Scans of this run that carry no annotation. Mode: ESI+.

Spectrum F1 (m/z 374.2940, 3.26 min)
[108.0888,247]  [136.0799,278]  [139.0390,257]  [145.0485,247]  [147.0492,257]  [149.0328,309]  [149.1299,309]  [156.1149,257]  [175.1544,247]  [179.0038,237]  [181.1221,278]  [184.1529,319]  [186.0518,237]  [191.9721,237]  [199.1713,999]  [203.1489,247]  [219.0629,350]  [245.1877,237]  [256.0807,330]  [262.0884,268]  [268.0269,237]  [281.0248,247]  [292.0801,268]  [297.1716,443]  [318.1270,257]  [324.2126,278]  [337.1698,237]  [364.0963,278]

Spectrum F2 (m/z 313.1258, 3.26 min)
[105.0336,303]  [106.0384,73]  [110.0385,48]  [118.0826,54]  [126.9766,50]  [133.0976,62]  [149.0591,999]  [150.0599,83]  [151.0380,73]  [152.0847,58]  [167.1516,50]  [174.1359,52]  [177.1281,50]  [197.0638,54]  [201.1166,56]  [204.0596,50]  [209.0399,56]  [211.0771,62]  [211.1667,50]  [237.0894,71]  [268.1767,52]  [275.0971,52]  [279.1374,106]  [282.0857,52]  [290.0416,54]  [295.0762,83]  [302.6946,52]  [303.1375,52]

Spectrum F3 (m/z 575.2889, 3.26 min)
[105.0411,59]  [125.0572,47]  [125.0995,55]  [133.0884,57]  [147.0830,47]  [149.1299,51]  [197.0406,45]  [209.0674,55]  [217.1110,45]  [225.1428,51]  [229.9593,59]  [233.0802,108]  [234.0772,47]  [261.1058,45]  [263.1184,59]  [297.1169,47]  [298.1150,45]  [320.1906,47]  [327.1691,45]  [337.1060,185]  [338.1182,55]  [338.2074,45]  [346.1012,49]  [365.1356,999]  [366.1397,227]  [367.1381,75]  [422.1133,51]  [555.5169,47]

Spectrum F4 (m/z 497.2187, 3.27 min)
[125.0590,62]  [150.9369,50]  [151.0388,999]  [152.0424,165]  [153.0517,43]  [154.0638,57]  [167.0771,46]  [169.0509,252]  [185.0813,362]  [186.0824,67]  [254.0645,51]  [271.1013,44]  [273.1945,50]  [275.0859,48]  [289.1434,75]  [293.1787,51]  [295.0794,218]  [305.1243,44]  [313.0914,430]  [314.0973,126]  [315.0958,44]  [329.1681,44]  [337.1080,216]  [338.1004,44]  [405.6761,44]  [442.7843,48]  [458.2202,44]  [459.1186,62]

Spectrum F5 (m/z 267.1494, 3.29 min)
[93.0653,262]  [97.0309,321]  [98.0972,285]  [101.0932,285]  [110.0592,262]  [126.0373,333]  [126.0954,297]  [141.1284,309]  [147.0780,369]  [153.1263,285]  [157.0677,285]  [165.0580,309]  [167.0564,309]  [178.0996,428]  [187.1022,309]  [188.1375,285]  [191.0914,285]  [191.1142,297]  [205.0718,274]  [218.0839,274]  [227.0383,285]  [229.0728,297]  [232.1434,523]  [243.0534,274]  [247.0809,297]  [249.1509,476]  [265.1118,464]  [265.1420,999]

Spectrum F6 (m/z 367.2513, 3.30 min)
[135.0243,35]  [161.0679,35]  [167.0673,85]  [185.1207,38]  [195.0966,52]  [202.1004,42]  [217.0760,57]  [224.1057,36]  [237.1064,38]  [243.1063,42]  [249.0944,57]  [249.1164,35]  [251.1242,312]  [252.1284,56]  [290.1531,38]  [291.1598,63]  [293.1338,59]  [297.1441,38]  [309.1664,157]  [309.2288,38]  [310.1716,46]  [311.1722,38]  [319.1560,39]  [326.1197,43]  [326.2166,38]  [350.2393,38]  [365.1371,999]  [365.1964,116]

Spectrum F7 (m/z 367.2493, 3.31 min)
[123.0817,35]  [167.0675,37]  [175.0716,66]  [184.1527,35]  [187.0813,35]  [195.0979,76]  [202.0734,54]  [215.1139,37]  [218.0789,41]  [234.1141,38]  [237.1324,42]  [243.0961,61]  [251.1222,285]  [252.1250,50]  [259.0735,38]  [263.0955,35]  [280.0687,41]  [281.1156,45]  [283.1448,35]  [291.1581,76]  [309.1653,184]  [310.1712,63]  [311.1615,38]  [312.0951,35]  [317.1734,39]  [341.1355,58]  [365.1350,999]  [365.1945,188]

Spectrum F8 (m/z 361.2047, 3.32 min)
[105.0325,388]  [122.0362,81]  [129.0695,68]  [149.0496,96]  [153.0545,117]  [155.0687,112]  [161.0594,66]  [163.0751,999]  [164.0761,190]  [165.0801,86]  [167.0701,91]  [181.0847,150]  [183.1439,66]  [189.0889,198]  [193.0974,94]  [224.0818,71]  [248.0818,68]  [250.1497,76]  [252.8961,71]  [257.1169,74]  [259.0991,66]  [285.1111,89]  [308.1911,96]  [315.1205,129]  [316.1276,66]  [331.1537,152]  [343.1481,101]  [361.2042,74]

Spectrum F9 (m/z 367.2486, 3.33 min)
[95.0513,32]  [109.0686,43]  [123.0409,41]  [162.0804,34]  [167.9698,31]  [168.0642,36]  [187.1379,31]  [189.0903,34]  [205.0888,41]  [207.0981,53]  [211.0423,34]  [223.1235,34]  [226.0534,34]  [231.1002,32]  [233.0875,34]  [243.1048,44]  [251.1238,368]  [252.1310,34]  [262.0614,34]  [279.0947,36]  [281.1278,34]  [291.1528,66]  [307.1496,41]  [309.1683,170]  [331.1820,43]  [341.1458,38]  [365.1348,999]  [365.1940,163]

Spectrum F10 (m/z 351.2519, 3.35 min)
[123.0436,291]  [123.1148,443]  [152.0330,278]  [163.1452,291]  [185.1207,291]  [206.0637,316]  [207.0667,392]  [209.1512,304]  [217.0970,291]  [229.1638,278]  [236.1046,278]  [239.1789,304]  [263.0568,278]  [264.0962,304]  [267.1583,455]  [270.8725,304]  [274.0985,304]  [287.0187,291]  [289.1311,291]  [293.1366,380]  [293.1715,291]  [306.1562,278]  [311.0459,342]  [315.0913,291]  [349.1623,506]  [349.1974,999]  [349.3504,316]  [349.6961,342]

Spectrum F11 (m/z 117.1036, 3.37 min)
[89.0613,999]  [115.0495,440]  [115.0772,400]

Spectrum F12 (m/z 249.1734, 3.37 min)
[105.0328,648]  [116.0647,444]  [119.0806,407]  [121.1002,444]  [125.0482,389]  [129.0641,389]  [150.0246,463]  [152.0649,426]  [159.0723,426]  [161.0494,389]  [163.0666,463]  [167.0666,444]  [173.0504,481]  [173.1401,518]  [175.0727,537]  [175.1358,555]  [178.9984,426]  [183.1343,481]  [188.0393,463]  [191.0117,389]  [191.1024,851]  [205.0091,407]  [209.0660,463]  [228.0876,481]  [231.0959,407]  [232.0979,537]  [233.1131,481]  [247.0808,999]

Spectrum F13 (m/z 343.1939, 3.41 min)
[105.0332,419]  [106.0379,88]  [109.1018,50]  [112.9986,50]  [123.0420,50]  [133.0974,55]  [135.0450,61]  [155.1066,50]  [163.0751,999]  [164.0759,171]  [171.0468,55]  [179.0621,50]  [183.1065,53]  [189.0329,59]  [199.0633,50]  [208.1007,53]  [238.0978,59]  [239.1020,57]  [248.0943,57]  [251.1223,53]  [285.0583,53]  [285.1053,66]  [291.1897,53]  [293.1714,59]  [307.1728,75]  [309.1762,64]  [316.1544,53]  [329.1604,55]

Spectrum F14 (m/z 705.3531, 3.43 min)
[91.0603,46]  [105.0321,44]  [110.0362,67]  [121.0870,48]  [138.0372,44]  [163.0763,77]  [177.0903,55]  [181.0487,999]  [199.1362,46]  [200.0618,46]  [209.1160,51]  [219.1036,99]  [228.1445,48]  [327.1596,67]  [333.1038,69]  [343.1030,222]  [359.1042,49]  [365.1352,224]  [366.1393,196]  [375.0996,48]  [402.2149,49]  [440.2352,53]  [447.1547,48]  [507.2458,46]  [563.7231,62]  [568.7522,85]  [579.5615,51]  [587.1727,48]

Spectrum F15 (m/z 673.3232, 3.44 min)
[105.0716,37]  [121.0302,38]  [151.0391,156]  [151.0736,51]  [153.0533,50]  [155.0718,37]  [156.0725,39]  [171.0648,39]  [181.0493,999]  [182.0541,111]  [199.0572,86]  [200.0643,45]  [297.1084,52]  [313.0896,205]  [325.0885,108]  [327.1594,39]  [331.1561,134]  [332.1544,44]  [335.1828,40]  [343.1035,322]  [343.1501,70]  [344.1026,101]  [344.1489,37]  [345.1750,38]  [360.1272,40]  [421.1665,72]  [601.2079,39]  [670.3790,38]

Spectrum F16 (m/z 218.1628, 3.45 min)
[99.0842,71]  [107.0865,79]  [109.0666,86]  [111.0433,195]  [123.0134,173]  [123.0465,75]  [127.9822,83]  [129.0539,383]  [132.0836,83]  [137.0952,79]  [141.0245,101]  [142.0250,79]  [144.0938,86]  [155.1085,176]  [160.9863,86]  [170.1076,94]  [173.0504,79]  [176.9798,83]  [183.1061,101]  [186.1221,83]  [195.0751,79]  [196.0816,90]  [199.1532,79]  [201.1120,999]  [202.1159,293]  [203.1281,79]  [209.1518,86]  [216.1358,86]

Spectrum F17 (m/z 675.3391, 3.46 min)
[137.0589,70]  [149.0566,22]  [151.0391,999]  [151.0764,20]  [152.0442,64]  [153.0447,21]  [169.0481,121]  [181.0489,87]  [277.0704,20]  [295.0826,69]  [295.1303,31]  [313.0923,583]  [314.0953,96]  [327.1577,95]  [328.1640,29]  [337.1041,53]  [343.1037,34]  [345.1710,29]  [365.1361,123]  [369.1682,20]

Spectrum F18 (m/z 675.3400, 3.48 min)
[105.0695,80]  [125.0585,115]  [137.0582,183]  [149.0982,80]  [151.0392,999]  [151.0755,83]  [152.0417,130]  [169.0504,222]  [181.0503,228]  [217.1306,92]  [295.0850,103]  [295.1368,121]  [313.0914,987]  [327.1597,151]  [337.1041,349]  [343.1017,133]  [365.1359,958]  [365.1723,115]  [365.1855,89]  [366.1399,234]  [367.2057,130]  [423.3882,86]  [453.1885,92]  [458.7644,83]  [493.2169,86]  [502.1319,83]  [569.2130,92]  [660.2506,95]

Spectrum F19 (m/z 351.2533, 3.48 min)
[127.0738,455]  [141.0977,367]  [160.0844,303]  [163.0767,329]  [170.0608,265]  [171.1017,265]  [171.1333,341]  [179.1074,367]  [191.0996,303]  [202.1044,291]  [204.0536,291]  [211.1375,303]  [229.0735,265]  [247.1370,265]  [248.1256,265]  [248.2447,354]  [255.1269,265]  [259.0638,265]  [259.1695,316]  [260.0857,303]  [263.1310,316]  [266.1776,265]  [276.1002,278]  [303.0852,265]  [331.1762,341]  [333.2059,379]  [349.1644,506]  [349.1997,999]

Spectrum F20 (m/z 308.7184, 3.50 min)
[99.0427,248]  [105.0328,200]  [116.0164,372]  [143.1075,220]  [144.1010,227]  [162.0225,640]  [179.0501,248]  [183.1020,214]  [190.0773,186]  [193.0979,207]  [211.0607,214]  [211.1631,186]  [213.1544,227]  [220.1654,999]  [230.1008,193]  [257.1689,365]  [265.1739,269]  [266.1421,214]  [275.2019,214]  [286.0721,668]  [290.9087,200]  [291.1635,200]  [293.2090,434]  [299.6807,262]  [300.1744,413]  [300.6857,303]  [307.1559,647]  [307.1888,303]

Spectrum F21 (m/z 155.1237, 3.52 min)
[81.9940,118]  [91.0531,170]  [93.0668,96]  [95.0489,159]  [95.0859,457]  [99.0439,291]  [99.0832,88]  [107.0864,88]  [108.0515,96]  [109.0671,100]  [109.1007,999]  [110.0696,92]  [110.1029,85]  [113.0602,136]  [119.0845,232]  [120.0871,96]  [122.0516,114]  [124.0431,96]  [124.9615,85]  [127.1094,232]  [128.1153,136]  [135.1158,195]  [137.0946,347]  [138.0965,92]  [151.0075,88]  [153.0533,92]  [153.0988,111]  [153.1291,295]

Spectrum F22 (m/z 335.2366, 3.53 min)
[105.0295,51]  [110.0696,51]  [115.9854,64]  [116.0164,99]  [144.0107,126]  [149.0580,165]  [150.0616,119]  [162.0215,999]  [163.0255,107]  [179.0478,68]  [184.1338,56]  [185.0424,51]  [215.1449,51]  [221.1687,51]  [230.0737,56]  [235.1344,51]  [258.0728,51]  [265.8957,66]  [276.0804,51]  [280.2069,78]  [291.0332,64]  [304.2563,62]  [314.6786,51]  [317.1086,87]  [318.1739,258]  [319.1793,140]  [333.1661,66]  [333.2073,68]

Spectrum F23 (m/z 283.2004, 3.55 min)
[107.0486,999]  [107.0829,51]  [108.0512,81]  [111.1163,41]  [115.0466,38]  [123.0840,40]  [129.0685,53]  [130.0502,270]  [131.0389,41]  [133.0651,104]  [139.1113,111]  [147.0777,194]  [161.1176,37]  [163.0773,36]  [163.1149,63]  [178.9771,37]  [189.1284,142]  [190.1309,36]  [209.0829,37]  [213.1096,40]  [222.1871,37]  [226.1372,40]  [252.1033,36]  [265.0956,36]  [266.1537,36]  [267.1666,63]  [268.1529,61]  [270.7188,37]

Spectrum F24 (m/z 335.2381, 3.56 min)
[101.0432,418]  [105.0321,781]  [106.0398,418]  [107.0481,636]  [107.0854,490]  [123.0443,508]  [124.0675,418]  [131.0867,490]  [149.0618,854]  [150.0656,581]  [151.0394,436]  [160.0921,436]  [162.0202,708]  [168.1142,436]  [178.1243,454]  [181.0536,454]  [193.0726,472]  [232.0654,472]  [237.0713,436]  [250.0744,490]  [256.1219,472]  [267.0577,508]  [281.0746,472]  [306.1703,508]  [307.0929,472]  [317.1063,436]  [318.1758,999]  [333.2494,654]

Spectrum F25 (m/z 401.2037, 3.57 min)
[167.0693,901]  [195.0618,114]  [205.0844,516]  [208.0514,124]  [217.0857,789]  [218.0918,128]  [219.0798,138]  [219.1015,228]  [229.0864,139]  [245.1365,174]  [247.0954,351]  [271.0908,124]  [291.1028,147]  [299.0924,128]  [307.0959,108]  [319.0949,143]  [323.1269,286]  [330.1095,577]  [331.1170,543]  [332.1164,155]  [339.1231,252]  [351.1221,912]  [352.1278,120]  [368.1231,124]  [369.1272,147]  [371.1484,264]  [383.1494,999]  [384.1519,342]

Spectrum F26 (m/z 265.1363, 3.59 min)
[101.0372,102]  [115.0532,241]  [121.0981,155]  [128.0641,106]  [130.0445,118]  [141.0694,102]  [143.0457,94]  [145.0648,155]  [156.0585,98]  [162.0231,159]  [167.0667,106]  [173.0602,999]  [174.0603,159]  [190.0619,681]  [193.0919,106]  [202.0819,106]  [203.0742,290]  [204.0799,102]  [205.0862,759]  [206.0901,159]  [216.1465,281]  [217.0848,546]  [218.0882,159]  [223.0504,98]  [223.0980,114]  [235.0961,326]  [263.1195,110]  [263.1605,98]

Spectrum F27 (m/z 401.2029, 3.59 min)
[95.0881,333]  [141.0717,296]  [162.0704,296]  [167.0686,493]  [193.1289,321]  [197.1494,370]  [217.0895,530]  [218.0770,345]  [221.0549,407]  [223.1021,296]  [230.1884,321]  [231.0821,333]  [231.1033,296]  [240.0715,296]  [242.0670,370]  [250.0933,308]  [255.0667,444]  [263.0836,321]  [272.0649,321]  [273.0792,432]  [309.1030,469]  [330.1133,321]  [355.1942,333]  [367.2516,419]  [379.1114,308]  [383.1516,999]  [399.1956,506]  [399.3080,308]

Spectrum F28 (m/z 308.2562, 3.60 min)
[109.0645,382]  [109.1007,338]  [110.0676,397]  [116.0176,544]  [122.0588,999]  [123.0674,661]  [131.0844,353]  [132.0765,338]  [136.0745,529]  [149.0861,411]  [162.0947,485]  [165.0733,338]  [179.0010,338]  [189.1271,646]  [192.1375,881]  [201.1192,397]  [209.1547,470]  [215.1450,544]  [235.0308,338]  [247.0665,691]  [263.0537,367]  [272.1273,397]  [287.2176,397]  [290.1734,353]  [290.2144,397]  [291.1959,411]  [291.2209,353]  [292.1411,353]

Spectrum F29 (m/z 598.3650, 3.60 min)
[109.0624,115]  [110.0363,110]  [124.9994,391]  [125.0972,131]  [154.0598,110]  [159.1225,141]  [167.0761,110]  [184.0730,999]  [189.0494,115]  [207.0896,120]  [215.1432,126]  [251.0280,115]  [258.2007,110]  [281.0979,120]  [283.1464,126]  [295.1118,115]  [299.1202,126]  [356.2666,115]  [360.7161,156]  [375.1847,126]  [388.2122,136]  [401.2191,196]  [404.1554,120]  [439.2017,141]  [448.1846,120]  [470.2957,131]  [543.2977,120]  [579.8636,136]

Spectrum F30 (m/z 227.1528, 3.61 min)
[95.0892,120]  [97.0283,81]  [99.0723,70]  [105.0329,246]  [105.0674,126]  [109.0644,67]  [109.0889,64]  [117.0723,70]  [119.0828,98]  [123.0795,129]  [127.1154,73]  [128.9443,76]  [135.1169,179]  [145.0989,187]  [149.0586,255]  [150.0659,67]  [163.1117,999]  [164.1143,98]  [180.1450,81]  [181.1199,285]  [183.0885,81]  [184.1564,81]  [193.1250,84]  [207.1381,98]  [207.1839,64]  [209.1172,562]  [209.1504,106]  [225.1059,67]

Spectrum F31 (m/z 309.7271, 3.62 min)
[103.0636,186]  [145.0524,179]  [147.0804,380]  [156.0849,209]  [160.0492,186]  [162.0211,552]  [163.0741,186]  [181.0389,216]  [184.1616,231]  [189.0903,179]  [191.1353,194]  [197.0990,186]  [210.1622,216]  [221.1737,999]  [225.1130,179]  [227.1666,179]  [247.0682,194]  [249.1319,201]  [256.1217,216]  [258.1783,612]  [265.0048,209]  [275.2006,313]  [293.1329,313]  [293.2056,358]  [300.6832,291]  [301.1856,328]  [301.6832,313]  [308.2196,321]

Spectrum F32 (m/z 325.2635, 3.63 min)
[91.0535,109]  [99.0414,74]  [131.0753,69]  [143.1051,55]  [155.1078,50]  [163.0767,48]  [185.1117,63]  [187.1115,53]  [203.1827,50]  [205.1258,48]  [207.1096,51]  [213.1327,50]  [217.0984,48]  [219.1451,53]  [222.0626,50]  [225.1575,57]  [233.1646,999]  [234.1720,154]  [269.7153,59]  [271.1677,65]  [280.2884,53]  [285.2813,63]  [286.1134,67]  [289.1447,50]  [289.1761,65]  [291.1631,51]  [309.1954,51]  [323.1822,61]

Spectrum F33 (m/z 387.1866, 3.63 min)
[177.0551,128]  [189.0692,198]  [191.0728,189]  [192.0807,137]  [202.0750,155]  [205.0691,134]  [206.0725,128]  [207.0839,137]  [215.0682,238]  [219.0781,171]  [233.0605,165]  [277.0932,131]  [279.0651,149]  [279.0994,174]  [287.0723,131]  [305.0810,171]  [307.0955,146]  [319.0936,472]  [320.1011,174]  [325.1104,137]  [327.1172,168]  [337.1059,999]  [338.1106,280]  [339.1240,350]  [351.1206,563]  [352.1239,155]  [357.1353,183]  [369.1311,661]

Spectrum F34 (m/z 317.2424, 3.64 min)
[101.0706,130]  [102.0529,62]  [105.0332,383]  [106.0368,67]  [109.1018,59]  [129.0669,97]  [130.0488,335]  [133.0643,65]  [147.0781,165]  [148.9623,59]  [149.0590,999]  [150.0624,364]  [152.0747,73]  [153.1255,111]  [155.0905,59]  [170.1560,67]  [177.1385,81]  [185.1171,67]  [190.1306,81]  [191.0007,62]  [201.1107,59]  [206.0094,59]  [234.1902,76]  [255.1936,76]  [282.1677,105]  [283.1824,84]  [297.2057,78]  [299.1971,113]

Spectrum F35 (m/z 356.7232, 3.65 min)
[104.1061,145]  [105.0329,69]  [123.1149,79]  [131.0913,86]  [157.1060,64]  [162.0237,107]  [163.0748,999]  [164.0812,84]  [171.0996,112]  [183.1075,86]  [184.0739,262]  [185.1138,92]  [207.1698,69]  [221.1511,66]  [232.1139,69]  [243.1527,71]  [258.1084,158]  [265.1539,69]  [268.1665,180]  [277.2181,114]  [283.1919,66]  [338.1524,102]  [340.7018,71]  [341.1945,76]  [343.1523,216]  [348.1728,178]  [348.6795,76]  [349.1760,66]

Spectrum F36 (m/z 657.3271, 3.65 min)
[107.0476,58]  [131.0503,83]  [133.0623,93]  [149.0628,59]  [153.0543,86]  [154.0598,55]  [157.0638,97]  [161.0602,54]  [181.0494,999]  [182.0505,72]  [189.0932,41]  [199.0595,94]  [203.0667,52]  [243.1837,37]  [283.0839,52]  [297.1509,87]  [301.0844,56]  [321.1493,107]  [339.1542,59]  [343.1034,254]  [344.1029,46]  [414.7399,38]  [415.1396,66]  [503.9516,41]  [516.9825,38]  [629.2314,41]  [655.2287,39]  [655.3472,39]

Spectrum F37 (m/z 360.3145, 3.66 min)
[104.1058,46]  [105.0340,353]  [105.0675,87]  [105.1083,48]  [106.8850,46]  [107.0871,48]  [119.0828,42]  [125.0950,63]  [127.1200,44]  [147.0781,48]  [162.9422,44]  [163.0742,999]  [165.0197,50]  [173.0373,42]  [181.0544,44]  [189.0988,44]  [195.0779,46]  [208.1410,61]  [209.1548,75]  [213.0893,48]  [234.0930,46]  [252.2075,44]  [259.1992,48]  [270.0944,50]  [277.1367,46]  [291.1964,73]  [323.1881,44]  [350.1277,48]

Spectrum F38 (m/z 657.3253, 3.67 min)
[107.0480,133]  [117.0693,69]  [149.0590,78]  [153.0546,121]  [155.0700,107]  [157.0619,93]  [167.0650,90]  [171.0762,69]  [181.0496,999]  [182.0508,136]  [241.0690,71]  [247.1465,71]  [263.0730,100]  [283.0812,76]  [297.1470,117]  [317.1027,83]  [321.1501,119]  [337.2024,86]  [343.1012,266]  [344.1062,76]  [344.2006,69]  [365.1339,90]  [432.7505,69]  [458.2836,74]  [531.3256,71]  [605.2757,83]  [654.3863,100]  [655.3340,71]

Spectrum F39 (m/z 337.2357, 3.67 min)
[97.0681,397]  [105.0329,333]  [130.0938,317]  [135.0751,349]  [137.0580,301]  [141.0552,333]  [144.0127,397]  [151.0736,381]  [152.1042,412]  [165.0478,317]  [171.1022,460]  [179.2086,349]  [183.1154,333]  [189.1287,301]  [190.9897,317]  [213.0921,444]  [222.0715,397]  [225.0681,333]  [242.1585,333]  [263.9864,333]  [265.1441,317]  [275.0771,317]  [285.1939,381]  [314.0864,476]  [319.1986,365]  [321.1089,523]  [335.1490,412]  [335.1817,999]

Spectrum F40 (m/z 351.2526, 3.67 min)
[96.0853,373]  [105.0316,346]  [109.1019,413]  [123.1281,293]  [147.0684,293]  [158.0909,293]  [171.1152,333]  [174.9833,320]  [177.0876,293]  [177.1227,306]  [197.0628,360]  [210.0672,320]  [215.0674,360]  [217.1923,293]  [219.0804,293]  [223.1246,306]  [228.0967,306]  [232.0108,280]  [245.0723,280]  [267.0520,333]  [288.1956,373]  [298.0701,360]  [302.1757,320]  [321.6827,333]  [332.1359,320]  [333.2887,306]  [349.1628,360]  [349.1998,999]

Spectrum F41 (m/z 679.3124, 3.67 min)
[105.0722,61]  [107.0521,64]  [130.9820,66]  [137.0566,61]  [195.0985,59]  [201.1032,64]  [241.1540,77]  [266.8140,61]  [285.1693,59]  [291.1360,64]  [312.8017,61]  [328.1874,61]  [335.1709,64]  [337.1044,629]  [337.2020,132]  [338.1086,198]  [363.1708,73]  [365.1337,999]  [365.1968,89]  [366.1393,259]  [367.1391,129]  [369.2087,75]  [379.8588,59]  [420.7457,64]  [500.9789,66]  [510.3047,70]  [603.0131,70]  [675.8727,68]

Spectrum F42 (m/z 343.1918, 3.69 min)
[105.0327,215]  [109.0644,41]  [110.0383,39]  [117.0713,44]  [127.1115,53]  [154.9345,39]  [155.1040,85]  [162.9040,43]  [163.0751,999]  [164.0750,210]  [171.0952,67]  [173.1130,70]  [184.0690,48]  [185.0738,46]  [187.0644,46]  [201.1078,44]  [227.1636,56]  [246.1128,39]  [258.1078,43]  [263.1954,44]  [277.1483,39]  [289.0330,39]  [289.1750,53]  [293.2101,63]  [309.2076,65]  [311.2196,97]  [325.2009,43]  [343.1904,39]

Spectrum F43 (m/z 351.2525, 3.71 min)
[109.0624,326]  [123.0487,140]  [139.0763,147]  [155.0682,187]  [155.1029,147]  [161.0998,167]  [184.1554,153]  [186.0733,207]  [188.9400,140]  [193.1205,286]  [212.0833,180]  [213.1443,213]  [226.1790,153]  [227.1278,147]  [235.0948,147]  [246.1535,187]  [247.1120,153]  [254.1973,207]  [255.1301,187]  [258.1399,153]  [263.0891,226]  [279.1911,153]  [279.7062,167]  [326.2812,167]  [327.1184,147]  [333.1765,160]  [349.1629,353]  [349.1977,999]

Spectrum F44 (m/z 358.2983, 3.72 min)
[105.0327,133]  [106.0417,40]  [121.0998,49]  [144.1010,72]  [147.1276,36]  [151.1455,61]  [153.0550,56]  [163.0755,999]  [164.0780,136]  [179.0399,37]  [179.0697,48]  [179.1419,48]  [184.0711,136]  [185.0766,36]  [193.0864,39]  [197.1521,108]  [205.1600,40]  [215.0772,43]  [234.0747,36]  [254.1149,44]  [299.1868,71]  [307.0881,37]  [324.1823,41]  [327.0842,64]  [328.1225,57]  [329.1008,168]  [333.1311,56]  [334.1535,39]

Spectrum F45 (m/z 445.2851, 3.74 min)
[105.0655,98]  [116.0122,110]  [117.0705,52]  [129.0686,60]  [131.0685,54]  [133.0608,70]  [151.1106,265]  [162.0200,110]  [169.1158,56]  [179.0440,66]  [189.0903,58]  [190.0923,58]  [210.0902,50]  [231.1733,173]  [232.1792,76]  [233.0787,160]  [245.1362,78]  [249.1833,596]  [249.2638,50]  [250.1868,138]  [267.1949,999]  [268.1988,217]  [281.1479,54]  [287.1433,80]  [305.1760,54]  [352.1939,76]  [427.2234,62]  [428.2077,104]

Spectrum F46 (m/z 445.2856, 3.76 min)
[91.0547,34]  [105.0709,42]  [116.0168,30]  [117.0715,32]  [129.0567,40]  [133.1004,32]  [135.0815,57]  [139.1463,33]  [151.1127,138]  [152.1142,45]  [162.0230,66]  [165.1117,28]  [165.1296,31]  [179.0463,43]  [231.1746,55]  [233.0797,56]  [245.1361,29]  [249.1849,581]  [250.1872,93]  [251.1929,33]  [267.1956,999]  [268.1979,224]  [342.2075,67]  [343.2152,36]  [352.1896,111]  [411.2007,43]  [428.2091,192]  [429.2131,68]

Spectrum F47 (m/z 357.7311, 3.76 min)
[104.1064,277]  [105.0332,419]  [132.0925,77]  [162.0183,104]  [163.0749,999]  [164.0786,152]  [171.0987,71]  [181.1247,77]  [183.1021,68]  [184.0735,467]  [185.0852,98]  [186.0788,83]  [195.1335,68]  [199.0703,68]  [249.0349,74]  [258.1051,107]  [269.1745,181]  [270.1729,140]  [282.1156,74]  [329.0885,83]  [339.1732,131]  [341.2415,74]  [343.1559,199]  [348.6761,74]  [349.1839,190]  [349.6849,134]  [355.2834,71]  [356.1751,86]

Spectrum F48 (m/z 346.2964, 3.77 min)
[91.0514,95]  [97.0603,95]  [105.0354,307]  [123.0813,92]  [127.1145,173]  [145.1100,106]  [147.1215,117]  [149.0934,173]  [156.1099,95]  [163.0749,201]  [164.0813,152]  [184.0908,95]  [185.1145,92]  [189.1223,145]  [191.1822,92]  [193.1571,131]  [211.1694,632]  [252.2025,99]  [275.2007,148]  [293.2085,780]  [294.2202,117]  [309.2007,198]  [311.1792,134]  [311.2220,999]  [312.2207,240]  [327.1782,120]  [327.2157,99]  [330.1064,102]

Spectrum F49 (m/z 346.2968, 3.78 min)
[105.0337,111]  [127.1110,111]  [131.0836,92]  [137.0626,83]  [145.0979,118]  [149.0967,166]  [150.0976,85]  [162.0248,104]  [163.0738,192]  [164.0804,166]  [191.1373,118]  [193.1556,85]  [209.1182,111]  [211.1697,407]  [212.1703,116]  [219.1275,76]  [227.1638,102]  [257.1873,83]  [269.1415,114]  [275.1999,279]  [291.1845,83]  [293.2094,599]  [309.2012,78]  [311.2194,999]  [312.2221,263]  [321.0971,223]  [327.1730,116]  [327.2177,102]

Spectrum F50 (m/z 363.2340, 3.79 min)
[93.0672,313]  [105.0319,626]  [106.0383,457]  [123.0774,325]  [127.1132,289]  [137.0603,313]  [140.0558,289]  [147.0864,277]  [153.0546,313]  [163.0745,999]  [164.0801,770]  [165.0784,397]  [183.1397,277]  [184.1501,277]  [196.1011,301]  [232.0758,301]  [241.1725,313]  [243.0596,301]  [243.1019,289]  [247.1246,361]  [260.1688,313]  [280.0688,325]  [288.1145,421]  [305.1344,301]  [309.1995,518]  [346.1805,289]  [347.1691,421]  [361.2120,433]

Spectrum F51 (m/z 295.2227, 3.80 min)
[91.0544,107]  [95.0862,173]  [117.0026,95]  [121.0630,103]  [123.0653,107]  [127.1110,99]  [137.0952,99]  [163.1085,160]  [167.0610,103]  [179.0595,99]  [183.1331,127]  [191.1072,156]  [191.1354,107]  [192.1055,99]  [193.1002,160]  [197.1186,103]  [207.1411,111]  [209.1178,999]  [210.1177,136]  [211.1463,107]  [222.1160,103]  [247.0746,152]  [250.8673,111]  [259.1668,189]  [271.2129,99]  [277.1795,214]  [284.0691,115]  [293.1754,440]

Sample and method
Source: Homo sapiens
Acquired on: maXis
This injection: material: skin swab
Study: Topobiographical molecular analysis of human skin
